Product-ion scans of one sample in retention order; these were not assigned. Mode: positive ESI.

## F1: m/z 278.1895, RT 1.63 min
MZ | Relative intensity
--- | ---
278.1857 | 739
262.1525 | 999
261.1852 | 684
241.0640 | 862
204.0974 | 670
166.0852 | 657
153.0710 | 670
152.0667 | 602
149.0277 | 711
138.0546 | 903
116.0665 | 643
97.0634 | 862
86.0971 | 780
85.1039 | 698

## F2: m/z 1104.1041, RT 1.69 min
MZ | Relative intensity
--- | ---
1066.4535 | 150
1033.5890 | 169
936.5417 | 158
843.8332 | 158
687.1281 | 147
515.1622 | 188
413.1296 | 147
295.1591 | 158
276.1285 | 136
205.0386 | 152
186.0820 | 185
184.1040 | 163
183.0994 | 999
179.0662 | 193

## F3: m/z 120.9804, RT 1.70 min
MZ | Relative intensity
--- | ---
102.9453 | 897
102.9049 | 285
102.0356 | 815
84.9603 | 999

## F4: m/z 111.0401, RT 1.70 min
MZ | Relative intensity
--- | ---
111.0394 | 720
100.0294 | 662
99.0180 | 999
87.0044 | 859

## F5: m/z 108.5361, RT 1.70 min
MZ | Relative intensity
--- | ---
99.8764 | 493
98.8796 | 321
90.9466 | 777
87.0052 | 617
81.0312 | 567
77.0461 | 999

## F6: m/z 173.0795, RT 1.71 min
MZ | Relative intensity
--- | ---
173.0766 | 351
160.9872 | 244
157.0864 | 999
156.9643 | 291
140.0025 | 274
138.0500 | 399
137.1220 | 190
130.9634 | 143
114.0929 | 357
100.1150 | 339
100.0215 | 375
97.0635 | 303
95.0528 | 250
93.0689 | 345

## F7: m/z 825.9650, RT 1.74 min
MZ | Relative intensity
--- | ---
825.9686 | 999
697.7263 | 201
693.9595 | 322
669.9161 | 212
583.2159 | 201
581.9204 | 362
559.9338 | 236
513.2330 | 220
471.9321 | 205
469.9175 | 303
357.9073 | 224
337.9015 | 444
256.0752 | 216
245.8861 | 378

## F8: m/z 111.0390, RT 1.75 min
MZ | Relative intensity
--- | ---
100.0374 | 789
99.0156 | 900
97.0302 | 617
96.0084 | 999
92.0743 | 469
87.0052 | 789

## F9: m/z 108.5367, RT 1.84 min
MZ | Relative intensity
--- | ---
101.8289 | 38
98.7018 | 48
98.5112 | 999
98.0137 | 109
97.5135 | 183
87.0052 | 200

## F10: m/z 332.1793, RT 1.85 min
MZ | Relative intensity
--- | ---
325.6557 | 240
274.0512 | 185
234.9671 | 224
219.0179 | 220
217.0072 | 248
215.0992 | 244
187.1084 | 252
175.1060 | 197
149.0598 | 999
140.8505 | 185
132.1033 | 216
122.0654 | 216
116.0681 | 212
84.0454 | 279

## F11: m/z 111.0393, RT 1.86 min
MZ | Relative intensity
--- | ---
100.0115 | 695
99.0129 | 999
96.0105 | 836
90.8859 | 195
88.0747 | 185
88.0224 | 445

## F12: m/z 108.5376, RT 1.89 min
MZ | Relative intensity
--- | ---
96.0123 | 594
90.9497 | 999
86.9996 | 583

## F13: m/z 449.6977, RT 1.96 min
MZ | Relative intensity
--- | ---
439.1979 | 858
434.8716 | 884
421.7275 | 704
394.1161 | 730
294.1625 | 909
238.1284 | 717
226.1624 | 756
195.9806 | 704
183.1118 | 743
181.0454 | 999
167.1129 | 845
160.0879 | 743
151.0999 | 730
134.1147 | 871

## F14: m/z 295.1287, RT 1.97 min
MZ | Relative intensity
--- | ---
295.1329 | 999
293.1482 | 280
293.1223 | 270
290.8681 | 284
248.0994 | 302
223.1055 | 243
188.0014 | 289
186.0889 | 275
167.0952 | 289
166.0880 | 316
136.0754 | 445
133.0349 | 298
120.0792 | 660
116.0788 | 257

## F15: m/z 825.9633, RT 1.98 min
MZ | Relative intensity
--- | ---
825.9677 | 999
806.0545 | 160
711.7795 | 210
693.9495 | 166
657.1144 | 240
652.8256 | 170
543.9058 | 183
469.1032 | 206
379.0571 | 160
337.9103 | 160
322.1389 | 156
266.8875 | 180
262.1228 | 163
202.1030 | 190

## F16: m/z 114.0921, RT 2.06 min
MZ | Relative intensity
--- | ---
114.0921 | 999
97.0673 | 152

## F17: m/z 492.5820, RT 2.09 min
MZ | Relative intensity
--- | ---
487.2338 | 548
486.9091 | 556
472.1998 | 481
451.2162 | 999
343.1619 | 473
317.6661 | 571
311.6643 | 458
280.1300 | 451
261.1453 | 466
243.1365 | 451
238.1163 | 443
199.1044 | 466
185.0775 | 563
95.1128 | 608

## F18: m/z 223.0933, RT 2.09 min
MZ | Relative intensity
--- | ---
223.0959 | 999
219.1650 | 405
209.2616 | 347
206.1103 | 405
205.1639 | 520
205.1098 | 314
182.9818 | 305
177.1084 | 339
177.0581 | 479
166.0534 | 355
147.0443 | 363
141.9616 | 454
107.0846 | 462
86.0953 | 388

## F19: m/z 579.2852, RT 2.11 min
MZ | Relative intensity
--- | ---
579.2904 | 999
548.4684 | 189
468.4406 | 215
433.2072 | 157
432.2179 | 197
398.1849 | 184
359.6696 | 155
298.7699 | 173
298.0659 | 160
289.0437 | 170
286.1516 | 194
261.0426 | 225
188.0648 | 170
129.1001 | 168

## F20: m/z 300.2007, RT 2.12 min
MZ | Relative intensity
--- | ---
300.1977 | 592
284.1745 | 481
283.1708 | 999
281.2192 | 537
270.0871 | 592
268.0589 | 462
197.1291 | 416
187.1438 | 462
178.1338 | 481
178.0621 | 472
171.0291 | 509
137.0665 | 574
136.0718 | 490
90.0596 | 416

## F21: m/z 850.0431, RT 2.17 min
MZ | Relative intensity
--- | ---
847.9159 | 338
808.9911 | 347
807.9943 | 999
675.9812 | 403
661.1471 | 300
563.9823 | 310
501.1638 | 295
445.1469 | 305
440.1031 | 314
366.1190 | 281
254.9568 | 319
245.9345 | 286
221.0735 | 319
194.0931 | 286

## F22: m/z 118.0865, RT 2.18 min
MZ | Relative intensity
--- | ---
118.0857 | 999
83.3761 | 97

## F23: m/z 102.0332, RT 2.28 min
MZ | Relative intensity
--- | ---
100.0314 | 558
97.0242 | 566
88.0222 | 999

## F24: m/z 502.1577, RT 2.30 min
MZ | Relative intensity
--- | ---
502.1618 | 999
499.9151 | 300
495.9032 | 405
480.7350 | 380
440.2068 | 325
434.1757 | 335
317.0797 | 295
313.1013 | 305
242.1549 | 325
239.1235 | 350
212.1009 | 285
134.0457 | 365
133.9283 | 285
110.0716 | 420

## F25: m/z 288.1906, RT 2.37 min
MZ | Relative intensity
--- | ---
288.1931 | 476
267.0539 | 414
255.1311 | 429
248.8954 | 453
246.1681 | 453
243.1860 | 398
237.1509 | 398
217.1390 | 398
189.1250 | 999
174.1000 | 507
159.0959 | 398
157.0928 | 570
147.1142 | 523
120.0793 | 421

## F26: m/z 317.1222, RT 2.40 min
MZ | Relative intensity
--- | ---
315.2437 | 689
309.0412 | 823
299.1015 | 756
290.1261 | 702
209.0776 | 702
196.0726 | 675
195.1106 | 729
193.0419 | 770
191.1023 | 999
189.0522 | 729
149.0582 | 783
148.0609 | 946
144.1109 | 770
132.0965 | 797

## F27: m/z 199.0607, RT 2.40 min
MZ | Relative intensity
--- | ---
188.0477 | 489
181.0883 | 220
181.0508 | 357
178.2106 | 241
176.9946 | 220
173.0809 | 340
172.9975 | 230
155.0722 | 659
152.0398 | 263
149.0689 | 324
140.0478 | 999
139.0468 | 176
125.0240 | 329
97.0282 | 335

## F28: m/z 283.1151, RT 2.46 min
MZ | Relative intensity
--- | ---
283.1182 | 999
267.1609 | 347
265.1136 | 347
253.1412 | 395
250.1171 | 409
249.1529 | 305
243.1297 | 305
216.1386 | 416
205.1954 | 451
194.0764 | 402
178.1020 | 368
109.0666 | 340
99.0438 | 312
84.0491 | 402

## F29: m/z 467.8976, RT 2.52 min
MZ | Relative intensity
--- | ---
444.1992 | 690
443.0561 | 690
440.7410 | 618
406.1650 | 638
396.1475 | 741
283.1548 | 618
283.1292 | 669
279.1211 | 999
232.0964 | 680
175.1192 | 710
136.0741 | 649
106.0462 | 680
102.0516 | 618
95.0586 | 618

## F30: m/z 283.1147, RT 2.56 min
MZ | Relative intensity
--- | ---
283.1126 | 999
267.0863 | 238
265.1533 | 403
247.1358 | 261
237.0315 | 275
223.0995 | 220
207.0988 | 481
187.1817 | 270
183.0893 | 316
181.0480 | 234
142.0302 | 270
111.0796 | 316
99.0832 | 312
93.0439 | 224

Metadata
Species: Homo sapiens
Acquired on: maXis
Time: week 9
Method: C18 positive ESI, maXis Q-TOF
Material: skin swab, Foot
Treatment: personal products resumed
Clinical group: healthy
Project: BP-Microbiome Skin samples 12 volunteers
